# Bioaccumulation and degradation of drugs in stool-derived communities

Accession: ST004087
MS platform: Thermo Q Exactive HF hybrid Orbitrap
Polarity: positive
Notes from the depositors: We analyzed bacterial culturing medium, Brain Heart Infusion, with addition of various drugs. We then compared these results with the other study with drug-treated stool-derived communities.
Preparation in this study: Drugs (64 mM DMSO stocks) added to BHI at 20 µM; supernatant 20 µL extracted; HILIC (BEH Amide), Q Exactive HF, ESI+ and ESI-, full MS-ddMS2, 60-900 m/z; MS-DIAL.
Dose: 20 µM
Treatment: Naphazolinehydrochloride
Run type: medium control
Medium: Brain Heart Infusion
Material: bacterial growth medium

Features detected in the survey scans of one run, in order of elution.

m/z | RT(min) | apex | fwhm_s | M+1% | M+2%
342.075 | 0.94 | 9.8e5 | 7 | - | -
224.118 | 0.94 | 8.3e5 | 9 | - | -
202.107 | 0.94 | 8.0e5 | 4 | - | -
141.066 | 0.94 | 4.8e5 | 6 | - | -
279.159 | 0.94 | 4.1e5 | 5 | - | -
211.985 | 0.94 | 2.7e6 | 2 | - | -
211.148 | 0.94 | 2.5e6 | 2 | - | -
210.266 | 0.94 | 2.5e6 | 4 | - | -
209.165 | 0.94 | 1.6e6 | 11 | - | -
434.245 | 0.94 | 5.6e5 | 4 | - | -
164.071 | 0.94 | 5.5e5 | 6 | - | -
285.017 | 0.95 | 9.6e5 | 5 | - | -
142.123 | 0.95 | 9.2e5 | 2 | - | -
200.139 | 0.95 | 5.8e5 | 7 | - | -
248.113 | 0.95 | 4.7e5 | 4 | - | -
294.118 | 0.96 | 2.8e6 | 11 | - | -
116.071 | 0.96 | 2.7e6 | 7 | - | -
515.180 | 0.96 | 9.6e5 | 2 | - | -
192.088 | 0.96 | 8.8e5 | 5 | - | -
271.165 | 0.96 | 7.4e5 | 4 | - | -
141.001 | 0.96 | 6.9e5 | 17 | - | -
270.095 | 0.96 | 6.3e5 | 4 | - | -
258.074 | 0.96 | 6.1e5 | 4 | - | -
175.123 | 0.96 | 6.0e5 | 4 | - | -
493.149 | 0.96 | 6.7e5 | 2 | - | -
483.292 | 0.96 | 6.6e5 | 5 | - | -
60.537 | 0.96 | 6.4e5 | 11 | - | -
109.023 | 0.96 | 5.2e5 | 3 | - | -
204.123 | 0.97 | 3.6e6 | 5 | 14 | -
182.081 | 0.97 | 3.2e6 | 7 | - | -
190.107 | 0.97 | 2.3e6 | 5 | - | -
265.135 | 0.97 | 1.6e6 | 7 | - | -
300.192 | 0.97 | 1.3e6 | 7 | - | -
315.064 | 0.97 | 1.3e6 | 4 | - | -
505.274 | 0.97 | 1.3e6 | 5 | - | -
205.064 | 0.97 | 9.4e5 | 8 | - | -
223.144 | 0.97 | 8.7e5 | 5 | - | -
249.124 | 0.97 | 8.4e5 | 8 | - | -
211.162 | 0.97 | 8.4e5 | 3 | - | -
163.087 | 0.97 | 8.2e5 | 9 | - | -
